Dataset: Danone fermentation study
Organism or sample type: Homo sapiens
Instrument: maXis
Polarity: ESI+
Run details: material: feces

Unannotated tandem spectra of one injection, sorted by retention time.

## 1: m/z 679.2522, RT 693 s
105.0306(7)|163.0757(6)|271.1873(7)|334.7107(9)|337.1062(61)|338.0765(7)|363.0275(5)|365.1360(100)|366.1384(15)|468.0218(8)|474.7274(7)|477.7006(6)|480.7613(8)|499.6966(5)|506.8681(7)|536.8229(8)|537.6703(10)|568.7889(9)|573.8128(5)|596.7700(5)|621.0335(8)|631.6785(6)|633.6310(10)|643.1860(8)|651.7047(5)|656.6743(6)|662.2369(5)

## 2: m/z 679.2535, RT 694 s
138.9767(11)|163.0759(6)|234.0778(7)|337.1039(65)|337.1469(8)|338.1077(16)|339.0032(6)|365.0900(15)|365.1366(100)|366.1440(52)|367.1529(10)|388.8466(6)|409.8064(6)|410.8329(5)|469.0571(5)|469.7322(7)|498.3790(9)|535.6482(5)|540.7336(7)|553.7845(8)|560.7999(7)|587.7160(8)|588.1654(8)|621.1957(8)|628.7454(6)|632.3725(9)

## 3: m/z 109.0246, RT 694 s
86.0087(10)|87.0045(100)|96.0085(67)|99.0139(8)|99.9514(5)

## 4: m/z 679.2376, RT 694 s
124.0853(21)|149.0608(9)|167.0652(6)|245.0779(5)|316.8193(6)|335.7969(10)|337.1035(63)|338.1014(15)|365.0362(8)|365.1348(100)|366.0832(6)|366.1364(11)|372.8918(5)|400.8019(6)|452.7340(8)|476.7730(8)|521.3773(10)|533.0860(6)|551.2086(9)|564.2007(11)|564.7426(5)|570.7555(6)|572.7677(6)|611.2578(7)|620.5871(8)|630.7328(6)|640.8515(5)|662.6210(5)

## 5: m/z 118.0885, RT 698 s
76.9349(7)|85.9350(6)|90.9861(7)|103.9570(6)|118.0848(100)

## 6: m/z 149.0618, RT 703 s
102.0118(1)|104.9510(1)|105.0333(14)|105.9626(1)|106.0442(1)|113.1084(1)|118.8665(1)|121.0993(1)|130.0110(1)|131.9978(1)|142.9920(1)|146.0149(1)|149.0588(100)

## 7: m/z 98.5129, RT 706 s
80.9751(53)|87.0033(100)|88.9508(40)

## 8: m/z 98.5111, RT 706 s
78.0007(22)|87.0028(100)|90.9491(13)|96.0076(43)

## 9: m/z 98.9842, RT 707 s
87.0042(27)|96.0090(20)|98.9839(100)

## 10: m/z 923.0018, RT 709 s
175.9918(4)|229.9200(4)|245.9354(8)|247.9314(16)|250.9149(5)|256.9659(5)|268.9244(4)|319.9328(6)|321.9299(17)|339.9334(4)|341.9353(5)|433.9474(6)|453.9445(8)|454.9327(7)|543.9556(5)|545.9619(6)|563.9750(4)|565.9628(20)|566.9634(7)|655.9843(3)|657.9658(4)|675.9766(5)|677.9788(33)|678.9705(7)|789.9905(57)|791.0019(8)|808.0099(4)|923.0140(100)

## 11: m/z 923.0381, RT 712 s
167.9383(10)|175.9878(9)|185.9493(11)|229.9218(11)|232.9197(9)|245.9347(10)|247.9320(21)|299.9305(7)|319.9336(10)|321.9314(24)|340.9228(8)|341.9321(10)|371.9478(7)|433.9445(10)|451.9584(8)|453.9483(16)|454.9276(10)|545.9597(13)|563.9680(8)|565.8943(6)|565.9654(35)|675.9732(11)|677.9758(63)|678.9746(6)|678.9909(8)|789.8845(6)|789.9897(100)|791.0044(16)

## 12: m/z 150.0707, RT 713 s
105.0319(100)|105.9621(5)|106.0377(5)|117.9538(4)|128.0182(6)|132.0035(5)|140.9273(5)|144.9818(10)|146.0226(4)

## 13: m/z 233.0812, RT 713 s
105.0334(14)|106.0399(3)|131.9707(4)|164.9916(3)|180.9345(6)|192.9251(3)|193.0334(4)|193.0568(3)|193.9303(4)|197.0078(10)|211.9255(5)|215.9109(4)|219.9692(4)|222.9195(6)|226.9581(4)|233.0787(100)

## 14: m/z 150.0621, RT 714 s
95.0465(4)|105.0333(100)|108.9889(5)|132.0023(11)|137.0002(11)|150.0619(61)

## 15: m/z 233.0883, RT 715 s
105.0333(100)|121.1013(28)|139.9556(19)|149.0608(35)|162.8955(28)|175.9186(16)|179.0006(16)|188.9178(21)|202.0240(22)|206.9323(18)|207.1427(22)|209.0681(28)|209.9488(32)|210.9232(23)|211.9206(17)|211.9389(32)|215.0294(14)|221.9496(22)|229.9092(18)

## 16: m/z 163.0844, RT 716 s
105.0337(100)|117.9766(12)|118.9997(9)|129.9792(8)|139.9798(9)|144.0847(7)

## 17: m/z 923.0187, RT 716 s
229.9215(8)|245.9420(4)|246.9194(6)|247.9343(22)|248.9187(4)|250.9112(3)|259.9281(4)|268.9269(4)|291.9369(3)|319.9341(11)|321.9305(21)|339.9362(5)|431.9468(4)|433.9440(7)|453.9585(5)|454.9294(5)|523.9551(4)|543.9684(4)|545.9536(4)|565.9653(21)|655.9731(4)|657.9730(7)|677.9761(38)|678.9667(5)|679.9755(3)|789.9916(47)|790.9979(6)|923.0159(100)

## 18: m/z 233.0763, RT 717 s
105.0366(11)|118.9416(8)|126.0893(5)|160.9656(5)|160.9893(5)|161.9967(5)|168.9245(5)|169.0155(8)|170.9042(5)|188.9231(14)|197.0154(4)|203.9390(7)|205.0370(9)|205.9445(6)|209.9491(5)|211.9378(4)|213.9552(8)|217.9546(13)|233.0782(100)

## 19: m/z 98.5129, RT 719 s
77.9989(30)|80.9740(24)|86.0022(12)|87.0052(100)|96.0087(100)|97.0083(13)

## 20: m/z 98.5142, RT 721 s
82.9982(36)|87.0050(100)|88.0061(24)|96.0090(71)

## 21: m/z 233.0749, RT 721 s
105.0322(100)|147.9672(42)|160.9912(34)|162.9651(38)|163.0070(38)|163.0891(37)|172.0824(38)|180.9155(26)|180.9404(38)|192.9762(38)|209.0687(40)|210.9336(58)|211.9391(78)|212.8590(28)|215.0226(98)|215.0545(43)|215.1312(37)|217.0982(29)|218.0720(38)

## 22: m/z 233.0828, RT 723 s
105.0357(4)|113.9651(9)|121.0289(6)|131.9303(4)|154.8521(5)|154.9334(6)|163.0777(11)|166.9842(4)|179.0014(5)|191.9308(5)|192.9837(5)|193.9256(9)|197.0143(8)|208.9729(7)|209.0675(9)|215.0226(5)|233.0791(100)

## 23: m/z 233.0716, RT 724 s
105.0369(100)|175.9200(35)|179.0112(44)|192.9740(30)|193.9301(29)|197.0103(68)|201.9283(42)|204.0870(36)|209.0658(89)|210.9356(64)|211.0640(36)|211.9433(71)|215.0253(44)|218.0686(41)

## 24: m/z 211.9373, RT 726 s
97.0249(8)|98.9841(6)|105.0337(32)|106.0375(8)|109.1029(6)|149.0588(100)|150.0647(9)|170.9136(4)|171.9152(6)|187.9530(5)|195.9260(5)|197.0135(11)|206.9342(5)|211.9405(5)

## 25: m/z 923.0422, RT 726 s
185.9537(7)|229.9206(7)|236.9565(9)|246.9164(7)|247.9335(34)|248.9139(6)|249.9262(10)|250.9167(8)|256.9664(9)|259.9309(6)|319.9286(13)|321.9297(39)|322.9306(7)|339.9358(11)|341.9336(21)|431.9482(6)|433.9451(10)|453.9500(14)|543.9625(7)|544.9684(9)|545.9645(9)|565.9568(32)|566.9523(7)|677.9797(63)|678.9849(31)|769.9890(6)|789.9898(100)|790.9866(22)

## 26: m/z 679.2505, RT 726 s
337.1055(41)|338.1063(14)|365.1345(100)|366.1372(17)|577.7570(6)

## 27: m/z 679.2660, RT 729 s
337.1052(28)|338.1082(9)|365.1361(100)|366.1393(22)|367.1491(8)|446.1795(6)|497.5727(7)|507.0337(5)|569.1075(5)

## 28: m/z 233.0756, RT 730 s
90.9454(5)|105.0358(6)|125.0944(8)|160.9951(5)|170.9098(5)|178.9971(6)|188.9230(10)|192.9331(6)|197.0134(11)|209.0408(7)|210.9298(6)|211.9449(8)|215.0258(16)|215.9643(6)|218.0536(7)|233.0770(100)

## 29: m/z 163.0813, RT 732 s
105.0338(100)|106.0321(15)|113.9671(11)|124.9756(21)|139.9839(25)|159.0121(15)

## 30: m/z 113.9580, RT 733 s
89.9523(7)|89.9915(9)|90.9470(100)|100.9425(22)|108.9434(5)|108.9584(13)

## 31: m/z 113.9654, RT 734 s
90.9477(71)|100.9384(7)|108.0125(5)|108.9573(17)|113.9624(100)

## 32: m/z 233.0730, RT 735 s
105.0332(6)|113.9579(4)|118.0369(7)|135.1122(4)|164.9871(11)|168.9383(5)|179.1073(3)|190.9992(4)|191.9398(5)|197.0112(5)|198.0122(4)|208.9467(6)|209.0651(4)|210.9347(6)|211.9385(3)|215.0205(5)|216.0251(4)|227.9563(4)|233.0762(100)

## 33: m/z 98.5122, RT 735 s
87.0045(100)|96.0086(31)|97.0099(7)

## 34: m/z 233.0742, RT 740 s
105.0336(23)|113.9736(9)|117.9602(4)|131.0474(7)|168.9242(7)|197.0127(5)|199.0212(6)|209.0650(20)|210.9302(17)|211.9394(7)|214.9753(6)|215.0247(8)|218.0719(6)|224.8318(6)|227.9616(7)|233.0773(100)

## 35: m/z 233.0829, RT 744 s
105.0171(51)|105.0336(100)|129.0773(36)|133.0888(43)|162.9857(39)|168.9451(31)|178.9151(33)|190.9256(49)|191.9415(39)|193.9396(41)|197.0098(33)|200.9233(46)|209.0675(84)|210.1255(44)|214.9881(33)|215.0250(54)|218.0751(54)|226.8998(43)|227.9071(54)|230.9588(39)

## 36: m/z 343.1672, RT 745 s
105.0343(31)|106.0346(4)|163.0472(7)|163.0758(100)|164.0781(16)

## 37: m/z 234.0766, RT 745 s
105.0314(57)|119.0018(27)|154.9424(23)|163.0760(32)|168.9963(27)|170.9117(37)|171.9158(35)|179.1018(22)|186.9224(20)|188.9201(92)|191.1091(52)|192.9709(28)|198.9578(46)|201.0994(25)|209.9597(38)|211.9421(100)|213.9622(23)|230.9880(23)

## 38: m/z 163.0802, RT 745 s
81.0716(21)|84.9587(20)|98.9480(21)|105.0318(100)|106.0371(28)|133.0599(29)|144.0668(36)

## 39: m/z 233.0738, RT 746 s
77.0339(24)|105.0334(100)|144.9561(41)|163.0018(26)|170.9182(58)|178.9982(60)|180.0337(35)|188.0907(22)|190.9852(22)|191.0710(28)|191.9315(30)|191.9729(24)|193.9316(22)|201.8975(39)|205.0020(18)|208.9902(34)|214.9954(34)|218.0633(27)

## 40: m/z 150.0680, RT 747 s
77.0398(9)|86.0953(11)|95.0463(9)|105.0339(100)|107.0402(16)|127.9713(8)|128.0166(9)|131.9272(11)|132.0115(13)|140.0568(12)|144.9829(8)|148.0933(12)

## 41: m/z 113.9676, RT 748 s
90.9476(52)|91.0222(5)|95.0111(6)|100.9414(12)|108.9541(20)|113.9638(100)

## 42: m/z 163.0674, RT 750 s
94.0735(9)|95.0473(8)|95.0607(11)|101.0948(9)|105.0332(100)|106.0388(41)|116.9648(17)|118.9255(12)|118.9856(10)|128.0512(15)|131.0324(9)|154.9647(8)|159.9713(11)

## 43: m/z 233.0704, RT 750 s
105.0312(59)|105.0473(22)|106.0356(36)|149.0976(26)|170.9106(25)|173.9223(24)|190.1013(25)|192.9809(26)|193.9273(29)|197.0187(31)|200.0604(49)|205.9620(29)|207.0531(55)|209.0716(100)|210.9395(30)|215.0241(75)|215.1430(26)

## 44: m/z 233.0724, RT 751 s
105.0319(25)|106.0358(40)|163.0236(15)|183.7754(15)|197.0141(100)|215.0214(21)|216.0297(17)|218.0677(80)|219.0722(28)

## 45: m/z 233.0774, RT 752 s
105.0371(32)|159.9729(42)|160.9976(30)|170.9123(40)|178.9974(23)|188.9204(43)|193.9271(16)|197.0116(65)|209.0670(100)|209.2489(25)|210.9173(37)|215.0209(54)|218.0701(51)|219.0206(28)|229.9511(22)

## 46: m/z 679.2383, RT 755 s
337.1057(46)|338.1139(8)|365.1343(100)|366.1355(15)|367.1326(8)|433.8398(4)

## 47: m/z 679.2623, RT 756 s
337.1053(55)|338.1049(13)|365.1364(100)|366.1428(24)|367.1577(5)|434.4154(5)

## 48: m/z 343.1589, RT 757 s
105.0327(24)|149.0590(7)|163.0760(100)|164.0771(16)

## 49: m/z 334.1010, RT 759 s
105.0331(11)|106.0372(5)|149.0589(100)|150.0605(16)

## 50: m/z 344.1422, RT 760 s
105.0328(35)|163.0752(100)|164.0788(18)|195.0564(4)

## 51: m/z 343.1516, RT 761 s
105.0309(21)|163.0757(100)|164.0763(13)
